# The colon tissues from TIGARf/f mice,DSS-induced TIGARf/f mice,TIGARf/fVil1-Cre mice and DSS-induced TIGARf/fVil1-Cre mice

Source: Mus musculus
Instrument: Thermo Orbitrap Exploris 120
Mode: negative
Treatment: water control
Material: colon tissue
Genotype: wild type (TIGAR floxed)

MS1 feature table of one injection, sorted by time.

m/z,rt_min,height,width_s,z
925.5512,3.02,1.7e5,3,-
922.5790,3.02,7.4e5,3,1
823.5613,3.02,7.2e5,3,1
768.5551,3.02,6.8e5,14,1
93.3981,3.02,2.4e5,3,-
641.0905,3.02,2.1e5,124,-
195.0873,3.02,1.4e5,2,-
93.5096,3.02,1.3e5,3,-
788.5233,3.03,2.4e5,3,1
841.5352,3.03,2.4e5,4,-
398.9583,3.03,2.0e5,56,-
898.5341,3.03,1.5e5,4,-
885.5479,3.03,1.3e5,8,1
814.5161,3.03,1.2e5,2,-
740.5238,3.03,7.5e5,12,1
870.6199,3.03,7.2e5,4,1
672.4974,3.03,3.1e5,12,1
393.9623,3.03,2.8e5,69,-
920.5628,3.03,1.4e5,3,-
172.9353,3.03,1.4e5,40,-
998.5649,3.03,1.3e5,3,-
729.5622,3.03,1.3e5,15,-
928.5250,3.03,1.2e5,4,-
220.9205,3.04,4.1e5,46,-
873.5938,3.04,1.4e5,5,-
855.5025,3.04,1.4e5,6,-
826.5580,3.04,4.2e5,3,1
836.5440,3.04,1.5e5,2,-
203.0231,3.05,4.8e5,102,-
728.5582,3.05,3.0e5,14,-
829.5326,3.05,1.7e5,4,-
802.5939,3.05,1.5e5,5,-
825.5779,3.06,6.4e5,3,-
794.5765,3.06,2.4e5,13,-
924.5933,3.07,4.6e5,4,1
818.5421,3.07,4.6e5,5,-
192.8807,3.07,2.8e5,46,-
93.6221,3.07,1.8e5,3,-
927.5645,3.07,1.2e5,5,-
845.5643,3.07,8.5e5,4,1
218.9222,3.08,8.2e5,47,-
815.5185,3.08,1.2e5,6,-
845.6101,3.08,6.7e5,5,1
812.5446,3.08,4.2e5,3,1
159.9391,3.08,1.2e5,11,-
828.5736,3.09,3.7e5,3,1
702.5374,3.09,2.1e5,15,-
857.5161,3.09,1.4e5,6,1
849.5928,3.09,1.1e5,6,-
202.0263,3.09,3.7e5,105,-
830.5903,3.09,1.6e5,4,-
86.0247,3.09,1.5e5,8,-
211.9292,3.09,5.2e5,52,-
772.5284,3.10,6.3e5,3,1
774.5430,3.10,4.7e5,5,1
896.5639,3.10,1.7e5,4,-
804.6131,3.10,1.3e5,5,1
714.5079,3.10,5.2e5,10,1
194.8777,3.10,3.2e5,49,-
797.5470,3.10,2.1e5,4,1
901.6000,3.10,1.6e5,4,-
799.5608,3.11,5.6e5,3,1
792.5296,3.11,5.3e5,3,-
790.5154,3.11,1.6e5,3,-
903.5673,3.11,1.3e5,4,-
819.5494,3.11,9.6e5,3,1
801.5767,3.11,4.1e5,4,-
770.5672,3.11,1.7e5,12,-
174.9322,3.11,1.5e5,41,-
901.5515,3.11,1.4e5,4,1
874.5326,3.11,1.2e5,3,-
770.5145,3.11,1.1e5,2,-
821.5641,3.12,7.3e5,4,1
129.0557,3.12,5.3e5,13,-
898.5800,3.12,4.8e5,3,1
238.9688,3.12,3.2e5,54,-
196.8754,3.12,2.0e5,41,-
90.7314,3.12,2.0e5,3,-
269.1395,3.12,1.9e5,14,-
213.9263,3.12,1.9e5,51,-
712.4925,3.12,1.5e5,10,-
180.0163,3.12,1.5e5,3,-
876.5458,3.12,1.4e5,4,-
833.5083,3.12,1.3e5,4,1
237.9737,3.12,1.3e5,22,-
143.0714,3.12,1.3e5,9,-
90.9554,3.12,1.2e5,4,-
217.0169,3.12,1.2e5,33,-
716.5234,3.12,6.1e5,10,-
794.5394,3.12,5.3e5,5,1
900.5938,3.12,4.1e5,4,-
830.5323,3.12,2.2e5,4,1
778.5738,3.12,2.1e5,6,1
832.5472,3.12,1.5e5,5,-
175.8654,3.13,2.6e5,22,-
804.5739,3.13,3.2e5,4,1
802.5622,3.13,3.0e5,3,1
828.5164,3.13,1.9e5,3,-
216.9892,3.13,1.2e5,17,-
181.8577,3.13,1.2e5,24,-
793.5347,3.14,6.5e5,5,-
219.0074,3.14,2.5e5,76,-
831.4939,3.14,1.2e5,3,-
743.5451,3.15,4.6e5,12,-
872.5641,3.15,3.0e5,3,1
788.5454,3.15,7.6e5,4,1
766.5106,3.15,2.3e5,3,1
791.5192,3.15,2.0e5,5,-
776.5476,3.16,2.5e5,7,1
807.4890,3.16,1.8e5,3,1
80.2798,3.16,1.4e5,3,-
159.1027,3.16,1.2e5,8,-
792.5749,3.17,7.5e5,5,1
804.5164,3.17,3.1e5,3,1
785.5072,3.17,1.3e5,2,1
198.9084,3.17,1.2e5,5,-
279.0186,3.17,1.2e5,5,-
874.5775,3.17,1.2e5,3,-
744.5555,3.17,9.1e5,12,1
177.8623,3.17,3.1e5,38,-
720.4972,3.17,3.0e5,3,1
184.0102,3.18,6.3e5,113,-
202.8843,3.18,1.2e5,35,-
778.5584,3.18,2.0e5,3,-
762.5317,3.18,4.0e5,4,1
708.4977,3.18,1.2e5,2,-
688.4921,3.19,1.4e5,10,-
203.0328,3.19,1.4e5,4,-
788.5219,3.19,3.5e5,2,1
149.0244,3.19,1.8e5,10,-
790.5390,3.20,4.7e5,2,1
726.5440,3.20,8.8e5,4,1
245.9032,3.20,3.1e5,23,-
275.0085,3.20,3.0e5,3,-
717.5269,3.20,2.8e5,10,1
179.8601,3.20,2.0e5,28,-
170.8874,3.20,1.9e5,37,-
724.5263,3.21,7.7e5,5,1
117.0193,3.21,5.0e5,3,-
189.0040,3.21,1.9e5,3,-
286.9727,3.21,1.5e5,3,-
233.9580,3.21,1.2e5,3,-
232.9600,3.21,1.2e5,3,-
89.0244,3.21,7.0e5,4,-
199.0223,3.21,2.9e5,3,-
794.5735,3.21,2.5e5,3,1
71.0138,3.21,2.5e5,3,-
118.9696,3.21,1.5e5,22,-
167.8363,3.21,1.3e5,5,-
764.5226,3.22,9.9e5,3,1
201.9970,3.22,2.5e5,3,-
848.5417,3.22,1.7e5,3,1
851.5157,3.22,1.5e5,2,1
199.9018,3.22,1.3e5,22,-
846.5255,3.22,1.3e5,2,-
281.0255,3.22,1.3e5,4,-
218.8765,3.22,8.3e5,42,-
247.8922,3.22,8.2e5,39,-
156.9909,3.22,2.2e5,54,-
214.9037,3.22,1.4e5,39,-
119.9470,3.23,6.7e5,12,-
197.9064,3.23,3.3e5,21,-
762.5060,3.23,8.0e5,3,1
198.8534,3.23,2.2e5,35,-
116.9725,3.24,3.8e5,27,-
698.5131,3.24,3.1e5,4,1
220.8732,3.24,2.6e5,37,-
299.0062,3.24,9.1e5,114,-
246.8951,3.24,2.7e5,18,-
782.5316,3.24,1.4e5,3,-
192.9588,3.25,9.0e5,35,-
374.9917,3.25,4.7e5,58,-
237.9503,3.25,3.7e5,53,-
213.9058,3.25,1.7e5,31,-
738.5079,3.26,9.2e5,2,1
122.9758,3.26,8.0e5,5,-
768.5538,3.26,6.0e5,5,1
736.4903,3.26,4.3e5,2,1
210.9311,3.26,3.0e5,26,-
456.9950,3.26,1.3e5,33,-
383.9831,3.26,1.4e5,21,-
204.0000,3.26,2.7e5,35,-
283.0285,3.27,2.3e5,44,-
122.9758,3.27,9.9e5,1,-
359.0141,3.27,2.3e5,38,-
239.9456,3.27,1.6e5,46,-
146.8635,3.28,3.3e5,33,-
672.4973,3.28,2.4e5,3,1
171.8852,3.28,5.3e5,28,-
132.8679,3.28,2.8e5,28,-
278.9591,3.28,2.3e5,3,-
212.9274,3.28,2.2e5,39,-
187.8848,3.28,1.2e5,23,-
125.8925,3.28,1.2e5,21,-
190.8593,3.29,6.2e5,34,-
321.0075,3.29,5.1e5,3,-
245.0213,3.29,4.4e5,3,-
198.9039,3.29,4.1e5,11,-
326.9567,3.29,1.6e5,3,-
377.9664,3.29,1.4e5,25,1
